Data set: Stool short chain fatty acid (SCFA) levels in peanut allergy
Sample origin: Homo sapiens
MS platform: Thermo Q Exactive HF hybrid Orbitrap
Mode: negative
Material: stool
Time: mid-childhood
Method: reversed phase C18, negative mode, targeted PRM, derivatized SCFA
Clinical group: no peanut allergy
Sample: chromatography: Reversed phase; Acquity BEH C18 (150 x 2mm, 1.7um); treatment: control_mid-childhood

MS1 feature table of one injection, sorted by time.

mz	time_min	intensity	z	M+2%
180.8129	5.87	7.2e3	-	-
204.9367	5.87	6.4e3	-	-
217.1080	5.87	6.2e3	-	-
482.8124	5.87	5.3e3	-	-
294.9153	5.87	5.0e3	-	-
282.8801	5.87	6.1e3	-	-
169.0864	5.87	5.8e3	-	-
401.8833	5.87	5.2e3	-	-
294.9855	5.88	1.3e4	-	-
228.9636	5.88	6.7e3	-	-
187.8884	5.88	6.3e3	-	-
155.0706	5.88	5.4e3	-	-
174.9148	5.88	2.4e4	-	-
316.8750	5.88	1.1e4	-	-
325.8627	5.88	8.6e3	-	-
207.8780	5.88	8.0e3	-	-
239.1230	5.88	7.3e3	-	-
376.9044	5.88	6.9e3	-	-
196.8846	5.88	6.8e3	-	-
397.0221	5.88	6.4e3	-	-
284.9324	5.88	6.2e3	-	-
171.9405	5.88	5.8e3	-	-
355.8938	5.88	5.4e3	-	-
215.9265	5.88	4.9e3	-	-
207.8365	5.89	2.0e4	-	-
349.9981	5.89	1.0e4	-	-
366.8880	5.89	7.4e3	-	-
443.0279	5.89	6.9e3	-	-
388.0748	5.89	6.8e3	-	-
151.0117	5.89	6.2e3	-	-
177.9517	5.89	5.9e3	-	-
222.9062	5.89	4.9e3	-	-
366.0924	5.89	2.3e4	-	-
336.1320	5.89	9.7e3	-	-
242.8768	5.89	7.0e3	-	-
465.0097	5.89	6.8e3	-	-
188.8872	5.89	6.5e3	-	-
407.8728	5.89	1.2e4	-	-
187.8732	5.89	9.0e3	-	-
253.0966	5.89	9.0e3	-	-
354.8965	5.89	6.4e3	-	-
351.9959	5.89	5.6e3	-	-
384.8756	5.89	5.6e3	-	-
332.9327	5.89	5.1e3	-	-
447.9102	5.89	4.9e3	-	-
231.9556	5.89	4.9e3	-	-
199.8991	5.90	1.2e4	-	-
402.8994	5.90	8.0e3	-	-
197.1253	5.90	6.1e3	-	-
369.9223	5.90	6.0e3	-	-
458.8627	5.90	5.2e3	-	-
469.9137	5.90	5.1e3	-	-
226.8999	5.90	5.1e3	-	-
178.9936	5.91	5.2e3	-	-
384.8630	5.91	7.5e3	-	-
288.9014	5.91	7.2e3	-	-
275.9066	5.92	1.2e4	-	-
189.0529	5.92	5.9e3	-	-
249.9051	5.92	5.1e3	-	-
270.9489	5.92	5.1e3	-	-
390.8751	5.92	1.0e4	-	-
430.8623	5.92	8.2e3	-	-
359.8532	5.92	4.9e3	-	-
434.8742	5.92	4.7e3	-	-
437.1356	5.93	8.2e3	-	-
226.9113	5.93	5.9e3	-	-
210.9296	5.93	5.8e3	-	-
240.9030	5.93	4.8e3	-	-
174.9970	5.93	2.5e4	-	-
184.9183	5.93	2.1e4	-	-
235.9906	5.93	1.5e4	-	-
199.8991	5.93	1.2e4	-	-
159.8932	5.93	6.8e3	-	-
263.8897	5.93	6.4e3	-	-
154.0138	5.93	6.3e3	-	-
186.9335	5.93	5.3e3	-	-
200.9329	5.93	1.7e4	-	-
230.7664	5.93	7.1e3	-	-
220.9128	5.93	6.6e3	-	-
475.8606	5.93	5.3e3	-	-
209.9189	5.93	5.0e3	-	-
158.8924	5.93	4.8e3	-	-
174.9134	5.94	2.1e4	-	-
235.8608	5.94	1.4e4	-	-
232.9981	5.94	9.7e3	-	-
295.8822	5.94	7.0e3	-	-
163.0394	5.94	5.8e3	-	-
390.8926	5.94	5.0e3	-	-
179.0345	5.94	5.0e3	-	-
166.9427	5.94	4.7e3	-	-
424.8189	5.95	1.2e4	-	-
416.8475	5.95	7.9e3	-	-
174.9153	5.96	2.3e4	-	-
200.9975	5.96	2.2e4	-	-
369.8613	5.96	1.6e4	-	-
268.0580	5.96	1.3e4	-	-
250.0472	5.96	9.1e3	-	-
271.9022	5.96	7.7e3	-	-
303.9503	5.96	5.5e3	-	-
291.0741	5.96	5.3e3	-	-
